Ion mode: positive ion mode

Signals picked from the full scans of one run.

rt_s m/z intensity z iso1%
985 113.016 1.2e1 - -
985 569.577 4.4e1 - -
985 547.492 3.1e1 - -
985 575.417 1.8e1 - -
986 184.983 3.9e1 - -
986 573.517 3.4e1 - -
986 657.620 2.9e1 - -
986 730.723 2.0e1 - -
986 170.094 2.0e1 - -
986 401.936 1.9e1 - -
986 553.547 4.9e1 - -
986 146.983 4.8e1 - -
986 572.521 3.5e1 - -
986 702.680 3.4e1 - -
986 665.679 2.9e1 - -
987 430.917 5.3e1 - -
987 498.500 4.0e1 - -
987 575.538 3.7e1 - -
987 609.612 5.7e1 - -
987 688.664 4.4e1 - -
987 570.602 4.2e1 - -
987 338.340 4.2e1 - -
987 793.572 3.8e1 - -
987 528.549 2.8e1 - -
987 514.537 2.6e1 - -
987 1199.770 1.9e1 1 100
987 467.428 1.5e1 - -
988 526.523 5.8e1 - -
988 635.618 4.2e1 - -
988 656.615 4.1e1 - -
988 533.487 2.9e1 - -
988 629.579 2.7e1 - -
988 1199.752 2.6e1 - -
988 750.524 1.8e1 - -
988 794.543 1.7e1 - -
988 560.512 6.3e1 - -
988 586.536 5.6e1 - -
988 566.883 2.9e1 - -
988 696.664 2.8e1 - -
988 509.492 2.6e1 - -
988 341.272 2.1e1 - -
988 735.752 1.4e1 - -
989 593.576 6.5e1 - -
989 579.561 6.1e1 - -
989 642.588 5.2e1 - -
989 141.962 3.9e1 - -
989 675.646 3.7e1 - -
989 549.517 3.6e1 - -
989 443.338 3.1e1 - -
989 149.937 1.7e1 - -
989 638.662 5.5e1 - -
989 614.558 5.5e1 - -
989 714.686 2.9e1 - -
989 718.702 2.4e1 - -
989 140.998 1.9e1 - -
990 652.661 6.3e1 - -
990 265.962 5.9e1 - -
990 561.516 3.9e1 - -
990 494.476 2.9e1 - -
990 111.522 1.1e1 - -
990 588.547 6.3e1 - -
990 546.497 5.1e1 - -
990 703.678 2.8e1 - -
990 500.511 2.4e1 - -
990 102.068 1.6e1 - -
991 574.524 6.5e1 - -
991 607.594 5.4e1 - -
991 666.681 3.9e1 - -
991 705.524 3.8e1 - -
991 603.565 3.8e1 - -
991 612.636 3.4e1 - -
991 643.590 2.8e1 - -
991 518.471 2.7e1 - -
991 421.333 2.5e1 - -
991 522.504 6.5e1 - -
991 526.531 6.3e1 1 45
991 658.630 5.2e1 - -
991 532.470 4.7e1 - -
991 651.672 3.9e1 - -
991 617.586 3.1e1 - -
991 521.481 2.7e1 - -
991 710.670 1.9e1 - -
992 265.966 6.1e1 - -
992 563.530 4.8e1 - -
992 688.679 4.4e1 - -
992 567.562 4.3e1 - -
992 597.611 3.9e1 - -
992 584.607 3.4e1 - -
992 645.627 3.3e1 - -
992 533.479 3.3e1 - -
992 529.425 2.9e1 - -
992 694.722 2.5e1 - -
992 685.634 2.4e1 - -
992 136.022 1.9e1 - -
992 605.898 1.3e1 - -
992 478.430 1.3e1 - -
992 539.529 5.0e1 - -
992 647.623 4.3e1 - -
992 612.552 4.3e1 - -
992 661.482 4.1e1 - -
